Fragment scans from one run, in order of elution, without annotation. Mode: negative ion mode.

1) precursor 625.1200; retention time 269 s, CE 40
55.6084 ... 45; 58.7898 ... 49; 59.6742 ... 48; 62.4058 ... 49; 160.8655 ... 53; 219.8298 ... 45; 221.5034 ... 70; 221.5254 ... 100; 241.5818 ... 47; 301.0012 ... 46

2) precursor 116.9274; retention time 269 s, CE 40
51.0639 ... 21; 85.0225 ... 17; 99.9249 ... 22; 108.9714 ... 21; 116.9275 ... 100

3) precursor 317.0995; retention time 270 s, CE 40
112.9844 ... 100; 137.0821 ... 6; 180.9247 ... 9; 180.9734 ... 16; 231.0876 ... 8; 300.9755 ... 36; 301.0167 ... 13

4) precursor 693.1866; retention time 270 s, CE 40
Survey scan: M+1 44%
50.9869 ... 14; 90.9620 ... 16; 124.0086 ... 15; 216.2492 ... 63; 216.2755 ... 100; 300.9821 ... 48; 310.9725 ... 19; 322.9460 ... 18; 564.7272 ... 22

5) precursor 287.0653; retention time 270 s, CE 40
67.0160 ... 25; 73.1024 ... 22; 121.0663 ... 26; 157.0775 ... 69; 216.2392 ... 24; 219.0799 ... 74; 241.0858 ... 100

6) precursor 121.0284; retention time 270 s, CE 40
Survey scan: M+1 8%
64.9526 ... 6; 67.9592 ... 5; 72.9177 ... 5; 121.0285 ... 100

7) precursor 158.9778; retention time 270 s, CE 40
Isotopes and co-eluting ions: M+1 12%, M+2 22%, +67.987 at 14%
68.9949 ... 3; 70.9978 ... 6; 86.9926 ... 11; 92.9953 ... 2; 102.9876 ... 30; 114.9876 ... 9; 129.0196 ... 3; 130.9826 ... 100; 158.9795 ... 7

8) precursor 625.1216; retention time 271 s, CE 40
89.0238 ... 69; 179.0561 ... 67; 300.9927 ... 100; 307.3745 ... 47; 356.8315 ... 48; 517.8149 ... 50

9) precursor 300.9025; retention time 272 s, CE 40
123.0088 ... 97; 136.9332 ... 47; 138.0324 ... 54; 164.9289 ... 100; 232.9298 ... 41

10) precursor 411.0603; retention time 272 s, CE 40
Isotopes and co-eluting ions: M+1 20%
66.9513 ... 6; 96.9588 ... 67; 158.9075 ... 6; 239.1044 ... 7; 241.0038 ... 12; 300.9914 ... 10; 411.0604 ... 100

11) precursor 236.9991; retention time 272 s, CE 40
79.9303 ... 55; 104.9197 ... 52; 132.9903 ... 61; 147.9393 ... 47; 152.9972 ... 100; 192.9427 ... 49

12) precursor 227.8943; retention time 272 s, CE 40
124.8910 ... 28; 125.8982 ... 36; 131.9857 ... 38; 159.9808 ... 37; 163.9603 ... 23; 219.2423 ... 51; 219.2680 ... 100

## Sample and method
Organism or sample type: Triticum aestivum
Acquired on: Thermo Q Exactive HF-X Orbitrap
Sample: extract: 80% methanol; method: negative polarity, C18; material: grain; strain: Zhengmai 7698; chromatography: Reversed phase; Thermo Hypersil GOLD C18 (100 x 2.1mm, 1.9um); sample source: wheat grains
Project: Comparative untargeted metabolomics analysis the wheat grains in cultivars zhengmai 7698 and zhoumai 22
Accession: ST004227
